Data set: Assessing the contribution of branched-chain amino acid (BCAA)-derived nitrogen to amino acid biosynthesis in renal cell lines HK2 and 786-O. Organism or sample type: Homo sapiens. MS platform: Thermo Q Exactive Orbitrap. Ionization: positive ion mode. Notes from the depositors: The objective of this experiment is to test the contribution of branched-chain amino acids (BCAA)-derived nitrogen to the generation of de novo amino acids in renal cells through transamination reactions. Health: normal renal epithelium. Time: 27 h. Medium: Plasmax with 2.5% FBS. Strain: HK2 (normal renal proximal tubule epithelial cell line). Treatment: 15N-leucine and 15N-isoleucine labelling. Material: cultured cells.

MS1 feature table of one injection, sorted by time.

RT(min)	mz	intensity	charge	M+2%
13.19	621.815	1.0e6	2	-
13.19	621.191	8.7e5	-	-
13.19	98.984	8.3e5	-	-
13.19	307.082	4.6e5	2	-
13.19	621.066	4.1e5	-	-
13.19	613.157	3.8e5	-	-
13.19	614.156	2.8e5	1	-
13.19	160.075	1.5e5	-	-
13.19	172.132	1.2e5	-	-
13.19	142.086	1.1e5	-	-
13.19	404.024	9.7e4	-	-
13.21	622.065	8.5e5	-	-
13.21	263.086	4.4e5	-	-
13.21	251.175	2.1e5	-	-
13.21	664.738	1.5e5	-	-
13.21	664.805	1.1e5	-	-
13.21	264.083	1.0e5	-	-
13.24	212.086	3.8e5	-	-
13.24	249.071	3.3e5	-	-
13.24	212.126	2.1e5	-	-
13.24	712.431	1.8e5	-	-
13.24	248.076	1.7e5	-	-
13.24	245.076	1.2e5	-	-
13.26	611.183	1.1e5	-	-
13.26	173.080	9.6e4	-	-
13.26	212.012	9.1e4	-	-
13.28	215.093	2.1e5	-	-
13.30	98.984	7.4e5	-	-
13.30	212.084	4.4e5	-	-
13.30	262.050	4.2e5	-	-
13.30	712.004	3.7e5	2	-
13.30	342.201	2.3e5	-	-
13.30	190.049	1.8e5	-	-
13.30	383.216	9.4e4	-	-
13.30	665.268	9.2e4	-	-
13.32	621.316	9.8e5	-	-
13.32	212.105	4.4e5	-	-
13.32	212.103	3.5e5	-	-
13.32	529.984	2.4e5	-	-
13.32	525.027	1.4e5	-	-
13.32	212.059	1.2e5	-	-
13.32	212.180	1.2e5	-	-
13.32	300.200	1.1e5	-	-
13.32	349.066	1.0e5	-	-
13.34	621.566	8.8e5	-	-
13.34	621.691	8.3e5	1	-
13.34	711.358	4.2e5	-	-
13.34	570.997	3.5e5	1	24
13.34	712.645	2.3e5	-	-
13.34	188.115	1.9e5	-	-
13.34	212.108	1.8e5	-	-
13.34	162.075	1.3e5	-	-
13.34	348.027	1.3e5	-	-
13.36	529.969	2.5e5	-	-
13.38	280.164	1.5e5	-	-
13.38	114.055	1.0e5	-	-
13.38	344.226	1.0e5	-	-
13.38	430.070	9.3e4	-	-
13.40	270.147	1.5e5	-	-
13.40	665.070	1.3e5	-	-
13.40	154.086	1.2e5	-	-
13.40	237.910	1.2e5	-	-
13.40	127.111	9.0e4	-	-
13.42	247.093	4.2e5	-	-
13.42	712.359	1.7e5	-	-
13.42	158.173	1.3e5	-	-
13.42	145.097	1.2e5	-	-
13.42	157.097	1.1e5	-	-
13.45	284.196	1.2e5	-	-
13.45	530.969	1.1e5	-	-
13.45	248.090	1.1e5	-	-
13.45	111.044	9.6e4	-	-
13.49	664.739	1.7e5	-	-
13.51	713.002	1.7e5	-	-
13.51	157.028	1.5e5	-	-
13.53	264.070	1.0e5	-	-
13.53	235.153	9.7e4	-	-
13.53	166.064	9.1e4	-	-
13.55	612.180	9.6e4	-	-
13.55	92.070	9.0e4	-	-
13.57	664.671	1.5e5	-	-
13.59	712.930	1.5e5	-	-
13.61	212.105	3.3e5	-	-
13.61	122.081	1.6e5	-	-
13.61	141.050	1.4e5	-	-
13.63	98.984	9.5e5	-	-
13.63	711.787	1.8e5	-	-
13.63	315.157	1.5e5	-	-
13.63	146.081	1.0e5	-	-
13.63	159.065	9.8e4	-	-
13.66	149.023	9.1e5	-	-
13.66	88.075	8.2e5	-	-
13.66	156.076	4.7e5	-	-
13.66	215.015	4.2e5	-	-
13.66	346.030	3.3e5	-	-
13.66	236.112	1.9e5	-	-
13.66	212.063	1.8e5	-	-
13.66	151.032	1.7e5	-	-
13.66	198.185	1.6e5	-	-
13.66	306.180	1.4e5	-	-
13.66	302.146	1.3e5	-	-
13.66	152.128	1.0e5	-	-
13.66	332.278	9.9e4	-	-
13.66	660.819	9.8e4	-	-
13.66	310.206	9.6e4	-	-
13.66	137.983	9.4e4	-	-
13.68	715.554	1.8e5	-	-
13.68	101.059	1.6e5	-	-
13.68	712.433	1.3e5	-	-
13.68	284.888	1.0e5	-	-
13.68	432.067	9.2e4	-	-
13.68	297.915	9.2e4	-	-
13.70	98.984	8.1e5	-	-
13.70	242.157	1.3e5	-	-
13.70	129.077	1.2e5	-	-
13.70	275.103	9.8e4	-	-
13.72	138.068	1.1e6	-	-
13.72	715.719	4.3e5	-	-
13.72	212.129	1.4e5	-	-
13.72	374.061	1.3e5	-	-
13.72	129.102	1.2e5	-	-
13.72	215.124	1.1e5	-	-
13.72	124.041	1.0e5	-	-
13.72	186.911	9.3e4	-	-
13.74	711.860	2.7e5	-	-
13.74	712.575	2.6e5	-	-
13.74	217.949	1.6e5	-	-
13.74	110.071	1.5e5	-	-
13.74	350.986	9.9e4	-	-
13.78	716.054	7.4e5	-	-
13.78	705.792	2.2e5	-	-
13.80	622.565	4.3e5	-	-
13.80	711.932	3.2e5	-	-
13.80	382.864	3.0e5	-	-
13.80	714.720	2.2e5	-	-
13.80	284.888	2.0e5	-	-
13.80	392.286	1.7e5	-	-
13.80	85.051	1.6e5	-	-
13.80	316.187	9.2e4	-	-
13.82	137.083	9.5e5	-	-
13.82	137.059	8.0e5	-	-
13.82	715.471	5.9e5	3	-
13.82	617.945	4.8e5	2	-
13.82	156.138	3.8e5	-	-
13.82	712.076	3.1e5	-	-
13.82	250.037	2.7e5	-	-
13.84	93.056	6.9e5	-	-
13.84	132.076	5.7e5	-	-
13.84	716.302	4.0e5	-	-
13.84	706.221	2.9e5	-	-
13.84	610.183	2.7e5	-	-
13.84	706.790	2.7e5	-	-
13.84	90.055	2.1e5	-	-
13.87	84.044	1.0e6	-	-
13.87	424.100	5.5e5	-	-
13.87	712.859	3.0e5	-	-
13.87	256.164	2.5e5	-	-
13.87	125.037	1.5e5	-	-
13.89	94.065	1.1e6	-	-
13.89	106.028	4.7e5	-	-
13.89	110.060	4.4e5	-	-
13.89	151.096	3.1e5	-	-
13.89	618.196	3.0e5	-	-
13.91	185.128	9.6e5	-	-
13.91	88.075	8.3e5	-	-
13.91	102.127	5.1e5	-	-
13.91	136.112	4.4e5	-	-
13.91	298.186	3.3e5	-	-
13.91	92.048	3.1e5	-	-
13.91	133.076	3.1e5	-	-
13.91	119.060	2.5e5	-	-
13.93	621.940	7.3e5	-	-
13.93	105.074	4.7e5	-	-
13.93	484.974	4.6e5	-	-
13.93	78.033	1.6e5	-	-
13.95	93.056	8.5e5	-	-
13.95	502.000	6.8e5	-	-
13.95	715.637	5.6e5	2	-
13.95	716.218	2.7e5	-	-
13.97	137.081	1.2e6	-	-
13.97	715.887	8.6e5	-	-
13.97	621.815	4.6e5	-	-
13.97	357.248	3.7e5	-	-
13.97	399.143	2.7e5	-	-
13.97	122.047	1.4e5	-	-
13.97	91.988	1.1e5	-	-
13.99	137.058	1.1e6	-	-
13.99	139.071	4.8e5	-	-
13.99	709.644	4.4e5	-	-
13.99	332.998	4.0e5	-	-
13.99	251.184	4.0e5	-	-
13.99	132.076	2.6e5	-	-
14.01	622.316	5.8e5	-	-
14.01	115.094	2.1e5	-	-
14.01	118.086	2.0e5	-	-
14.01	289.255	1.9e5	-	-
14.01	331.010	1.2e5	-	-
14.03	137.083	1.1e6	-	-
14.03	123.040	1.1e6	-	-
14.03	179.128	2.9e5	-	-
14.03	598.066	2.8e5	-	-
14.03	277.094	2.2e5	-	-
14.05	300.200	1.9e5	-	-
14.05	715.304	1.8e5	-	-
14.05	129.127	1.6e5	-	-
14.07	98.984	7.8e5	-	-
14.07	715.970	6.1e5	-	-
14.07	715.554	3.8e5	2	-
14.07	618.070	2.2e5	-	-
14.07	80.049	1.8e5	-	-
14.10	262.123	2.3e5	-	-
14.10	712.075	2.3e5	-	-
14.10	711.859	2.0e5	-	-
14.10	400.243	1.6e5	-	-
14.10	101.059	1.6e5	-	-
14.10	138.057	1.4e5	-	-
14.10	348.069	1.2e5	-	-
14.12	618.196	3.4e5	-	-
14.12	706.790	2.0e5	-	-
14.12	151.032	1.8e5	-	-
14.12	661.127	1.5e5	-	-
14.12	405.198	1.4e5	-	-
14.12	92.070	1.2e5	-	-
14.12	155.117	9.7e4	-	-
14.14	133.097	1.1e6	-	-
14.14	137.027	6.1e5	-	-
14.14	137.116	3.6e5	-	-
14.14	212.103	1.6e5	-	-
14.14	164.128	1.3e5	-	-
14.14	137.202	9.7e4	-	-
14.14	86.096	9.6e4	-	-
14.16	715.719	5.5e5	-	-
14.16	106.086	2.4e5	-	-
14.16	660.896	1.9e5	-	-
14.16	239.148	1.5e5	-	-
14.16	139.049	1.4e5	-	-
14.16	275.257	1.3e5	-	-
14.16	611.182	1.2e5	-	-
14.16	220.169	1.1e5	-	-
14.16	306.869	9.9e4	-	-
14.18	137.086	7.7e5	-	-
14.18	709.790	4.6e5	-	-
14.18	130.159	2.9e5	-	-
14.18	707.365	2.2e5	-	-
14.18	715.223	1.5e5	-	-
14.18	213.638	1.5e5	-	-
14.18	711.932	1.4e5	-	-
14.18	203.006	1.3e5	-	-
14.18	538.161	1.3e5	-	-
14.18	155.106	1.2e5	-	-
14.18	270.147	1.1e5	-	-
14.18	134.117	9.7e4	-	-
14.21	243.157	2.5e5	-	-
14.21	617.820	1.8e5	-	-
14.23	117.067	1.3e5	-	-
14.23	198.185	1.2e5	-	-
14.23	380.335	1.2e5	-	-
14.23	104.107	1.1e5	-	-
14.25	98.984	8.2e5	-	-
14.25	212.086	1.6e5	-	-
14.25	139.049	1.6e5	-	-
14.25	114.127	1.2e5	-	-
14.25	225.122	9.1e4	-	-
14.27	217.949	1.4e5	-	-
14.27	350.325	1.0e5	-	-
14.29	117.067	2.6e5	-	-
14.29	183.974	1.1e5	-	-
14.31	134.094	7.3e5	-	-
14.31	260.010	1.0e5	-	-
14.35	115.086	1.0e6	-	-
14.35	255.096	3.2e5	-	-
14.35	117.067	2.8e5	-	-
14.40	87.044	1.0e5	-	-
14.40	110.071	1.0e5	-	-
14.40	157.097	1.0e5	-	-
14.40	660.741	9.5e4	-	-
14.42	189.134	2.2e5	-	-
14.42	247.165	1.0e5	-	-
14.46	98.984	8.4e5	-	-
14.46	622.064	2.1e5	-	-
14.46	139.050	1.7e5	-	-
14.49	483.990	2.9e5	-	-
14.49	706.364	1.2e5	-	-
14.49	210.169	9.9e4	-	-
14.51	158.117	9.0e4	-	-
14.53	175.143	2.1e5	-	-
14.53	319.897	9.1e4	-	-
14.55	125.070	1.7e5	-	-
14.55	125.107	1.6e5	-	-
14.55	89.071	1.6e5	-	-
14.55	142.122	1.3e5	-	-
14.59	706.650	1.8e5	-	-
14.62	158.081	1.5e5	-	-
14.62	168.122	9.5e4	-	-
14.64	313.174	1.8e5	-	-
14.64	707.220	1.8e5	-	-
14.64	142.086	1.1e5	-	-
14.64	512.414	9.3e4	-	-
14.66	618.819	2.7e5	-	-
14.66	275.103	2.0e5	-	-
14.66	227.102	1.6e5	-	-
14.66	302.146	1.1e5	-	-
14.66	413.264	9.5e4	-	-
14.68	344.057	1.1e6	-	-
14.68	216.066	8.2e5	-	-
14.68	323.072	6.2e5	1	-
14.68	304.065	3.8e5	-	-
14.68	555.145	3.0e5	1	-
14.68	212.105	1.9e5	-	-
14.68	315.157	1.0e5	-	-
14.68	712.074	1.0e5	-	-
14.68	286.055	9.9e4	-	-
14.68	306.180	9.9e4	-	-
14.70	112.050	5.3e5	-	-
14.70	345.053	1.6e5	-	-
14.70	212.127	1.2e5	-	-
14.70	276.070	1.0e5	-	-
14.72	212.084	2.2e5	-	-
14.72	81.044	9.9e4	-	-
14.72	366.039	9.2e4	-	-
14.75	193.094	2.2e5	-	-
14.75	328.983	9.1e4	-	-
14.77	706.508	1.9e5	-	-
14.79	275.207	1.8e5	-	-
14.81	188.175	2.9e5	-	-
14.81	158.173	1.5e5	-	-
14.83	216.631	1.1e6	2	-
14.83	123.594	3.8e5	-	-
14.83	203.222	2.0e5	-	-
14.85	277.198	2.3e5	-	-
14.85	122.081	2.0e5	-	-
14.85	707.078	1.5e5	-	-
14.85	707.363	1.0e5	-	-
14.85	247.177	9.7e4	-	-
14.85	250.987	9.4e4	-	-
14.88	98.984	8.7e5	-	-
14.88	137.058	4.1e5	-	-
14.88	88.112	2.5e5	-	-
14.88	85.051	1.3e5	-	-
14.88	218.109	9.1e4	-	-
14.90	166.097	1.2e5	-	-
14.90	715.635	1.0e5	-	-
14.92	310.234	3.2e5	-	-
14.95	98.984	8.0e5	-	-
14.95	129.077	9.6e4	-	-
14.97	88.075	9.0e5	-	-
14.97	617.820	1.3e5	-	-
14.97	706.365	9.7e4	-	-
14.97	198.112	9.7e4	-	-
14.99	354.283	1.1e5	-	-
15.01	428.035	1.8e5	-	-
15.01	619.069	1.2e5	-	-
15.01	487.211	1.0e5	-	-
15.01	173.091	9.7e4	-	-
15.08	261.191	1.4e5	-	-
15.08	622.190	1.4e5	-	-
15.12	523.996	1.3e5	-	-
15.16	238.897	1.6e5	-	-
15.16	215.093	1.2e5	-	-
15.16	235.153	9.4e4	-	-
15.19	98.984	7.9e5	-	-
15.19	111.055	1.1e5	-	-
15.19	147.106	1.0e5	-	-
15.21	128.070	4.0e5	-	-
15.21	88.050	1.1e5	-	-
15.21	344.226	1.0e5	-	-
15.23	358.199	1.1e6	1	-
15.23	169.094	4.4e5	-	-
15.23	84.080	4.1e5	-	-
15.23	129.102	3.6e5	-	-
15.23	212.086	1.5e5	-	-
15.23	348.027	1.4e5	-	-
15.23	116.107	1.1e5	-	-
15.25	160.180	2.4e5	-	-
15.25	707.077	1.4e5	-	-
15.25	340.188	1.3e5	-	-
15.25	148.109	1.0e5	-	-
15.27	190.049	1.7e5	-	-
15.27	139.050	1.6e5	-	-
15.27	237.195	1.4e5	-	-
15.27	134.081	1.0e5	-	-
15.27	233.149	9.4e4	-	-
15.32	98.984	8.5e5	-	-
15.32	320.242	2.7e5	-	-
15.32	262.143	1.5e5	-	-
15.32	622.314	1.2e5	-	-
15.32	188.127	1.1e5	-	-
15.34	706.079	1.4e5	-	-
15.38	164.066	8.7e5	-	-
15.38	622.065	1.1e5	-	-
15.38	147.168	9.4e4	-	-
15.41	260.879	1.6e5	-	-
15.47	239.931	1.5e5	-	-
15.47	156.101	1.1e5	-	-
15.49	98.984	8.5e5	-	-
15.49	183.077	5.6e5	-	-
15.49	193.133	1.2e5	-	-
15.49	158.096	1.2e5	-	-
15.49	117.091	1.1e5	-	-
15.49	619.194	1.0e5	-	-
